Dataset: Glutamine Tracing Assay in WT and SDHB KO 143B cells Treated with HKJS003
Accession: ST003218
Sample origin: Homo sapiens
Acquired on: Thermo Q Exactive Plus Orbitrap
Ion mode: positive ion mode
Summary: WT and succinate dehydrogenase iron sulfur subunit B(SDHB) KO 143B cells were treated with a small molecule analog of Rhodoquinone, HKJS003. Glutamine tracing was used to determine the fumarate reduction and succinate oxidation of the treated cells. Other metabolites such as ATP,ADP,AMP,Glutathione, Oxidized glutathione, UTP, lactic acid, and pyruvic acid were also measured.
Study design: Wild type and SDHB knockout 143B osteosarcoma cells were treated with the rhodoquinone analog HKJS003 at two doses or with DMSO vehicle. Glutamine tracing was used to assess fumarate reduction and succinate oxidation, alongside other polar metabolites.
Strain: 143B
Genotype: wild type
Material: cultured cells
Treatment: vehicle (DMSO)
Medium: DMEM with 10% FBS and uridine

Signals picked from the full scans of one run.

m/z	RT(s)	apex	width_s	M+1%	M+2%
127.073	348	5.9e4	20	-	-
144.081	349	2.4e5	14	-	-
194.085	349	2.0e5	37	-	-
280.139	349	1.4e5	16	-	-
377.011	349	9.3e4	13	-	-
105.050	349	9.2e4	9	-	-
227.201	349	7.9e4	30	-	-
144.175	349	5.9e4	43	-	-
108.058	349	5.8e4	56	-	-
163.123	349	5.6e4	20	-	-
228.036	349	5.4e4	9	-	-
182.118	349	5.3e4	39	-	-
197.154	349	5.0e4	24	-	-
159.092	351	3.3e5	16	-	-
132.081	351	2.5e5	14	-	-
140.068	351	2.0e5	13	-	-
172.040	351	1.3e5	14	-	-
134.031	351	1.3e5	11	-	-
154.098	351	1.2e5	210	-	-
156.113	351	7.5e4	57	-	-
206.095	351	6.6e4	11	-	-
216.160	351	6.4e4	58	-	-
163.076	351	6.1e4	32	-	-
197.129	351	4.8e4	10	-	-
227.079	352	3.5e5	11	-	-
118.081	352	1.8e5	20	-	-
253.130	352	8.6e4	16	-	-
118.127	352	6.2e4	16	-	-
130.065	352	6.1e4	11	-	-
251.186	352	5.8e4	9	-	-
158.137	352	5.8e4	53	-	-
189.068	352	5.5e4	9	-	-
184.133	352	5.0e4	42	-	-
197.101	352	4.8e4	9	-	-
118.066	353	3.5e5	16	-	-
211.069	353	1.2e5	10	-	-
234.054	353	1.1e5	10	-	-
357.147	353	6.1e4	20	-	-
208.133	353	5.8e4	52	-	-
254.081	353	5.8e4	10	-	-
261.121	353	4.8e4	11	-	-
213.054	353	4.8e4	10	-	-
172.147	353	4.6e4	9	-	-
249.061	355	4.2e5	14	14	-
178.074	355	3.7e5	14	-	-
189.087	355	2.0e5	19	-	-
243.053	355	1.5e5	10	-	-
170.060	355	1.1e5	13	-	-
174.149	355	8.4e4	36	-	-
234.015	355	7.4e4	9	-	-
265.035	355	6.4e4	10	-	-
205.108	355	5.8e4	13	-	-
165.102	355	5.4e4	68	-	-
405.200	355	4.7e4	20	-	-
200.201	355	4.1e4	7	-	-
248.149	356	3.3e5	16	-	-
105.045	356	1.1e5	141	-	-
195.095	356	9.1e4	11	-	-
198.105	356	8.9e4	16	-	-
614.484	356	5.9e4	39	-	-
391.284	356	5.3e4	49	-	-
193.109	356	4.2e4	14	-	-
172.061	356	3.9e4	9	-	-
227.064	358	5.8e4	13	-	-
134.118	358	4.7e4	17	-	-
85.040	358	4.6e4	32	-	-
192.025	359	1.7e5	17	-	-
174.126	359	1.0e5	43	-	-
186.149	359	9.2e4	108	-	-
253.119	359	7.6e4	17	-	-
180.138	359	5.1e4	16	-	-
344.228	359	4.5e4	23	-	-
99.067	359	3.7e4	13	-	-
277.200	361	6.0e4	52	-	-
202.108	361	4.0e4	11	-	-
121.040	362	1.6e5	17	-	-
130.154	362	1.0e5	12	-	-
74.095	362	8.6e4	6	-	-
186.185	362	4.8e4	13	-	-
283.175	362	4.0e4	27	-	-
166.117	362	3.8e4	10	-	-
160.108	363	6.4e4	27	-	-
168.123	363	4.2e4	13	-	-
200.201	363	4.2e4	32	-	-
237.087	365	6.4e4	20	-	-
93.045	365	5.7e4	12	-	-
141.091	365	5.0e4	24	-	-
222.112	366	6.2e4	22	-	-
184.072	366	5.8e4	14	-	-
159.100	366	5.6e4	43	-	-
220.170	366	5.4e4	53	-	-
271.133	366	5.3e4	16	-	-
198.007	366	4.8e4	46	-	-
210.113	366	3.9e4	26	-	-
163.991	366	3.6e4	17	-	-
138.055	368	2.7e5	16	-	-
130.154	368	1.3e5	32	-	-
228.098	368	1.1e5	16	-	-
282.049	368	8.5e4	16	-	-
211.133	368	4.3e4	23	-	-
